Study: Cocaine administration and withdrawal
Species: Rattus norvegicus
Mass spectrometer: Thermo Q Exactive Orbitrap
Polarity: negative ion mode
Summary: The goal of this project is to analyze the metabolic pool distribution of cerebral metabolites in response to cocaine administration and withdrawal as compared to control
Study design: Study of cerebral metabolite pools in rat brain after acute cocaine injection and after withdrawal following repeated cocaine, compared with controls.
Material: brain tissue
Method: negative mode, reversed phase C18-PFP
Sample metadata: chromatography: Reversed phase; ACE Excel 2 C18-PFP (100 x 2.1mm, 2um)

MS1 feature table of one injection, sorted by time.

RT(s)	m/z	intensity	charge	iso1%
32	380.0	8.5e3	-	-
33	205.0	3.2e4	1	11
33	304.1	3.0e4	1	18
33	233.0	2.2e4	-	-
33	298.0	1.1e4	-	-
33	191.0	9.2e3	1	13
33	404.2	6.1e3	1	34
34	579.1	1.8e4	1	22
34	402.0	6.5e3	-	-
35	319.1	3.2e4	-	-
35	489.0	7.4e3	-	-
35	85.0	2.4e4	-	-
35	152.9	2.2e4	-	-
35	602.7	2.0e4	-	-
35	552.6	2.0e4	-	-
35	490.9	9.9e3	-	-
35	163.1	6.1e3	-	-
36	99.0	2.4e4	-	-
36	461.0	2.2e4	-	-
36	562.7	2.2e4	-	-
36	560.0	1.8e4	-	-
36	199.1	1.5e4	-	-
36	143.1	1.3e4	-	-
36	231.0	1.1e4	-	-
36	626.7	9.6e3	-	-
36	586.6	9.1e3	-	-
36	209.1	5.8e3	-	-
36	605.7	3.8e4	-	-
36	161.1	3.3e4	-	-
36	507.8	2.3e4	-	-
36	593.8	1.5e4	-	-
36	372.1	1.3e4	-	-
36	424.8	1.2e4	-	-
36	601.1	7.6e3	-	-
36	443.8	5.9e3	-	-
37	175.1	3.9e4	-	-
37	246.1	3.6e4	-	-
37	616.9	3.1e4	1	56
37	770.6	2.8e4	-	-
37	715.7	2.7e4	-	-
37	312.1	2.7e4	-	-
37	409.8	2.7e4	-	-
37	355.9	2.4e4	-	-
37	746.7	2.4e4	-	-
37	813.7	1.7e4	-	-
37	855.8	1.6e4	-	-
37	911.7	1.5e4	-	-
37	232.1	1.5e4	-	-
37	495.1	1.3e4	-	-
37	632.8	1.1e4	-	-
37	669.1	1.1e4	-	-
37	299.0	1.1e4	-	-
37	700.0	7.7e3	-	-
37	854.9	7.7e3	-	-
37	378.0	3.4e4	-	-
37	614.0	2.6e4	-	-
37	475.2	2.5e4	-	-
37	757.2	2.2e4	-	-
37	750.9	1.9e4	-	-
37	406.0	1.9e4	-	-
37	758.1	1.8e4	1	69
37	862.7	1.7e4	-	-
37	755.0	1.5e4	-	-
37	984.0	1.5e4	-	-
37	778.8	1.2e4	-	-
37	941.1	1.1e4	-	-
37	918.1	8.8e3	-	-
37	192.4	7.8e3	-	-
37	835.6	7.1e3	-	-
37	656.7	3.9e4	-	-
37	113.1	3.8e4	-	-
37	160.1	3.7e4	-	-
37	604.9	3.3e4	-	-
37	666.8	3.3e4	-	-
37	516.0	3.1e4	-	-
37	257.2	3.0e4	-	-
37	565.1	2.4e4	-	-
37	849.8	2.0e4	-	-
37	662.8	1.8e4	-	-
37	462.1	1.8e4	-	-
37	702.8	1.6e4	-	-
37	845.7	1.2e4	1	85
37	233.1	9.7e3	-	-
37	958.2	8.4e3	-	-
37	764.9	6.0e3	-	-
38	154.0	3.7e4	-	-
38	515.7	3.1e4	-	-
38	159.1	2.1e4	-	-
38	204.1	2.4e4	-	-
38	253.0	1.3e4	-	-
39	271.1	3.7e4	-	-
39	266.1	3.1e4	-	-
39	198.0	2.0e4	-	-
39	361.0	3.9e4	-	-
39	413.8	3.7e4	-	-
39	320.0	3.7e4	-	-
39	457.9	3.6e4	-	-
39	933.7	3.2e4	-	-
39	377.1	3.1e4	-	-
39	164.0	3.1e4	-	-
